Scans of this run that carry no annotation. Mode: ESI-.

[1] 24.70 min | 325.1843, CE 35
<data>
<p Mz="325.1845" abundance="100"/>
<p Mz="276.9307" abundance="2"/>
<p Mz="199.9432" abundance="2"/>
<p Mz="183.0117" abundance="7"/>
<p Mz="175.7928" abundance="2"/>
<p Mz="174.8628" abundance="2"/>
<p Mz="146.1700" abundance="2"/>
<p Mz="133.1653" abundance="2"/>
</data>

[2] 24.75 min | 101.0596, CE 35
<data>
<p Mz="85.0025" abundance="6"/>
<p Mz="72.9973" abundance="6"/>
<p Mz="72.0855" abundance="5"/>
<p Mz="59.0489" abundance="9"/>
<p Mz="59.0238" abundance="14"/>
<p Mz="59.0125" abundance="100"/>
<p Mz="57.0333" abundance="73"/>
</data>

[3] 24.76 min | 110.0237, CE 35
<data>
<p Mz="91.2425" abundance="100"/>
<p Mz="69.6696" abundance="77"/>
<p Mz="59.6383" abundance="76"/>
<p Mz="54.6037" abundance="79"/>
<p Mz="54.2953" abundance="71"/>
<p Mz="52.9746" abundance="70"/>
<p Mz="51.2265" abundance="80"/>
</data>

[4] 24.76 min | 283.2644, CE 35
<data>
<p Mz="283.2644" abundance="100"/>
<p Mz="93.9218" abundance="1"/>
</data>

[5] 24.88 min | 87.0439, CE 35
<data>
<p Mz="87.0440" abundance="100"/>
</data>

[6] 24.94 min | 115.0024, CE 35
<data>
<p Mz="115.0025" abundance="9"/>
<p Mz="87.0925" abundance="4"/>
<p Mz="71.0490" abundance="11"/>
<p Mz="71.0126" abundance="100"/>
<p Mz="68.9944" abundance="11"/>
</data>

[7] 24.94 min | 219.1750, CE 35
<data>
<p Mz="219.2709" abundance="1"/>
<p Mz="219.2207" abundance="1"/>
<p Mz="219.1752" abundance="100"/>
<p Mz="219.1402" abundance="2"/>
<p Mz="219.1157" abundance="1"/>
<p Mz="219.0918" abundance="1"/>
</data>

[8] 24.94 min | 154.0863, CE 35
<data>
<p Mz="154.0864" abundance="100"/>
<p Mz="127.0249" abundance="9"/>
<p Mz="120.7192" abundance="6"/>
<p Mz="101.8358" abundance="5"/>
<p Mz="94.5866" abundance="5"/>
<p Mz="88.2454" abundance="5"/>
<p Mz="80.2377" abundance="6"/>
<p Mz="51.3488" abundance="5"/>
</data>

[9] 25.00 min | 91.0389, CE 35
<data>
<p Mz="75.9605" abundance="14"/>
<p Mz="74.9894" abundance="100"/>
<p Mz="74.9859" abundance="15"/>
<p Mz="72.9918" abundance="20"/>
<p Mz="59.0126" abundance="41"/>
</data>

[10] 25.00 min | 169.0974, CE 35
<data>
<p Mz="169.0973" abundance="100"/>
<p Mz="119.1129" abundance="2"/>
<p Mz="99.9084" abundance="3"/>
<p Mz="82.0289" abundance="3"/>
<p Mz="71.0125" abundance="7"/>
</data>

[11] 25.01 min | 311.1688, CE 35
<data>
<p Mz="311.1687" abundance="100"/>
<p Mz="249.7496" abundance="1"/>
<p Mz="237.1241" abundance="3"/>
<p Mz="219.2762" abundance="1"/>
<p Mz="219.1153" abundance="2"/>
<p Mz="204.9260" abundance="1"/>
<p Mz="183.0114" abundance="8"/>
<p Mz="125.8984" abundance="1"/>
<p Mz="110.0670" abundance="1"/>
<p Mz="106.9069" abundance="1"/>
<p Mz="55.9458" abundance="1"/>
</data>

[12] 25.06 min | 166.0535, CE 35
<data>
<p Mz="166.0534" abundance="100"/>
<p Mz="80.9639" abundance="3"/>
<p Mz="79.9772" abundance="1"/>
<p Mz="79.9560" abundance="33"/>
</data>

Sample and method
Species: Mus musculus
MS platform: Thermo Q Exactive Orbitrap
Health: diabetic pregnancy (hyperglycemic)
Time: embryonic day 10
Material: fetal heart
Treatment: 13C-glucose infusion of dam for 3 hours
Genotype: Akita diabetic dam
Dataset: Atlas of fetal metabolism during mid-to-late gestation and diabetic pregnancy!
